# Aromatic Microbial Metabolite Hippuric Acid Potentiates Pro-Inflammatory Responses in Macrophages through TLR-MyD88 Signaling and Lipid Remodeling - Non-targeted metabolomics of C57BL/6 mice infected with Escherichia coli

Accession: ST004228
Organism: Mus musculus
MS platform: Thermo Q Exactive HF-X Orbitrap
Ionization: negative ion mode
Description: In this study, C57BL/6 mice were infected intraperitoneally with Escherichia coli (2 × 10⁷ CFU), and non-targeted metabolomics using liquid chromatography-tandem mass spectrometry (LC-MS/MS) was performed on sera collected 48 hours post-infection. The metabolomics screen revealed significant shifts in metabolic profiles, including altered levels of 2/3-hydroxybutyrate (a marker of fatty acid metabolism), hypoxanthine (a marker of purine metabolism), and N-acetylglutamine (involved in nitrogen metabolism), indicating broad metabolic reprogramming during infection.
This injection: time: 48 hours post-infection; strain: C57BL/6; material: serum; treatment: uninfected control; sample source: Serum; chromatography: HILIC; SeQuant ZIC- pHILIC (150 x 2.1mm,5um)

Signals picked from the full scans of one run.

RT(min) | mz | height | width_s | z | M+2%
6.15 | 409.2362 | 4.4e5 | 15 | - | -
6.15 | 433.2362 | 3.6e5 | 15 | - | -
6.15 | 435.2517 | 2.9e5 | 12 | - | -
6.17 | 269.9620 | 2.6e5 | 36 | - | -
6.17 | 271.9599 | 2.4e5 | 35 | - | -
6.18 | 121.0294 | 2.1e6 | 69 | - | -
6.18 | 363.9590 | 3.5e5 | 17 | - | -
6.20 | 300.9929 | 3.5e5 | 15 | - | -
6.20 | 302.9909 | 3.1e5 | 18 | - | -
6.22 | 270.9461 | 3.7e6 | 33 | 1 | -
6.22 | 84.0091 | 1.7e6 | 16 | - | -
6.22 | 285.9722 | 9.2e5 | 21 | 1 | 96
6.22 | 273.9473 | 2.6e5 | 31 | - | -
6.24 | 129.0193 | 2.4e6 | 4 | - | -
6.24 | 87.0452 | 1.5e6 | 8 | - | -
6.24 | 76.9700 | 9.9e5 | 10 | - | -
6.24 | 163.0612 | 7.5e5 | 6 | - | -
6.24 | 189.0041 | 4.4e5 | 57 | - | -
6.24 | 182.8249 | 4.3e5 | 15 | - | -
6.24 | 200.1041 | 2.4e5 | 15 | - | -
6.26 | 138.0196 | 3.0e6 | 17 | - | -
6.26 | 91.0221 | 2.7e6 | 6 | - | -
6.26 | 143.1077 | 2.6e6 | 12 | - | -
6.26 | 101.0608 | 1.6e6 | 15 | - | -
6.26 | 290.0069 | 6.5e5 | 24 | 1 | 92
6.26 | 168.0501 | 5.0e5 | 184 | - | -
6.26 | 270.9284 | 3.2e5 | 24 | - | -
6.28 | 206.0459 | 1.4e6 | 49 | - | -
6.28 | 180.8270 | 2.5e5 | 17 | - | -
6.28 | 180.8421 | 2.5e5 | 34 | - | -
6.28 | 347.0847 | 2.5e5 | 12 | 2 | -
6.30 | 272.9440 | 3.5e6 | 31 | - | -
6.30 | 267.0736 | 8.1e5 | 16 | 1 | -
6.30 | 268.9304 | 3.2e5 | 20 | - | -
6.32 | 232.9504 | 4.6e6 | 8 | - | -
6.32 | 230.9524 | 4.5e6 | 8 | - | -
6.32 | 152.9958 | 3.2e6 | 8 | - | -
6.35 | 91.0221 | 2.5e6 | 29 | - | -
6.35 | 157.1233 | 2.5e6 | 18 | - | -
6.35 | 101.0607 | 1.6e6 | 4 | - | -
6.35 | 87.0451 | 1.5e6 | 7 | - | -
6.37 | 129.0194 | 2.6e6 | 12 | - | -
6.37 | 169.8495 | 4.3e5 | 44 | - | -
6.37 | 233.9537 | 2.7e5 | 22 | - | -
6.39 | 130.0900 | 3.1e5 | 11 | - | -
6.39 | 231.9558 | 2.6e5 | 25 | - | -
6.41 | 76.9700 | 1.1e6 | 4 | - | -
6.41 | 167.8515 | 3.0e5 | 46 | - | -
6.43 | 93.0346 | 4.7e6 | 25 | - | -
6.43 | 128.0353 | 1.7e6 | 13 | - | -
6.43 | 96.9697 | 8.1e5 | 147 | - | -
6.45 | 219.1755 | 4.6e6 | 86 | - | -
6.45 | 152.0232 | 5.0e5 | 21 | - | -
6.47 | 138.0196 | 3.0e6 | 16 | - | -
6.47 | 101.0243 | 8.7e5 | 11 | - | -
6.47 | 108.0203 | 3.1e5 | 20 | - | -
6.47 | 163.0644 | 2.4e5 | 13 | - | -
6.47 | 143.0349 | 2.3e5 | 63 | - | -
6.48 | 242.9874 | 4.8e6 | 15 | 1 | 96
6.48 | 101.0607 | 1.5e6 | 7 | - | -
6.48 | 112.9859 | 1.2e6 | 9 | - | -
6.48 | 327.1298 | 4.2e5 | 9 | - | -
6.48 | 335.1157 | 3.1e5 | 10 | - | -
6.48 | 185.0431 | 2.4e5 | 12 | - | -
6.50 | 136.0403 | 1.3e6 | 8 | 1 | -
6.52 | 101.0244 | 9.3e5 | 12 | - | -
6.52 | 113.0244 | 5.6e5 | 17 | - | -
6.52 | 151.0297 | 3.0e5 | 19 | - | -
6.52 | 223.0282 | 2.4e5 | 16 | - | -
6.54 | 143.1077 | 2.3e6 | 24 | - | -
6.54 | 142.9172 | 2.1e6 | 11 | - | -
6.54 | 84.0091 | 1.7e6 | 20 | - | -
6.54 | 345.0123 | 4.5e5 | 20 | - | -
6.54 | 320.9647 | 3.6e5 | 18 | - | -
6.54 | 149.0455 | 3.4e5 | 12 | - | -
6.56 | 322.9627 | 3.7e5 | 16 | - | -
6.56 | 123.9020 | 2.6e5 | 15 | - | -
6.58 | 129.0193 | 2.6e6 | 13 | - | -
6.58 | 101.0608 | 1.5e6 | 6 | - | -
6.58 | 154.0510 | 3.2e5 | 16 | - | -
6.60 | 138.0196 | 2.9e6 | 12 | - | -
6.60 | 76.9700 | 1.0e6 | 10 | - | -
6.62 | 98.9668 | 4.1e6 | 6 | - | -
6.62 | 208.9859 | 1.6e6 | 7 | - | -
6.63 | 143.1077 | 2.1e6 | 6 | - | -
6.65 | 128.0353 | 2.2e6 | 10 | - | -
6.65 | 101.0607 | 1.4e6 | 77 | - | -
6.65 | 212.0024 | 4.6e5 | 10 | - | -
6.65 | 187.0070 | 3.8e5 | 10 | - | -
6.65 | 172.9914 | 2.8e5 | 9 | - | -
6.67 | 157.1233 | 2.1e6 | 28 | - | -
6.67 | 84.0091 | 1.7e6 | 12 | - | -
6.67 | 657.3227 | 9.1e5 | 8 | 1 | 6
6.67 | 328.1571 | 5.6e5 | 10 | 2 | -
6.67 | 330.8615 | 4.9e5 | 20 | 1 | -
6.67 | 187.0029 | 3.9e5 | 18 | - | -
6.69 | 76.9700 | 9.9e5 | 12 | - | -
6.69 | 96.9772 | 6.0e5 | 7 | - | -
6.71 | 210.9316 | 1.2e6 | 7 | - | -
6.73 | 154.0575 | 2.8e6 | 18 | - | -
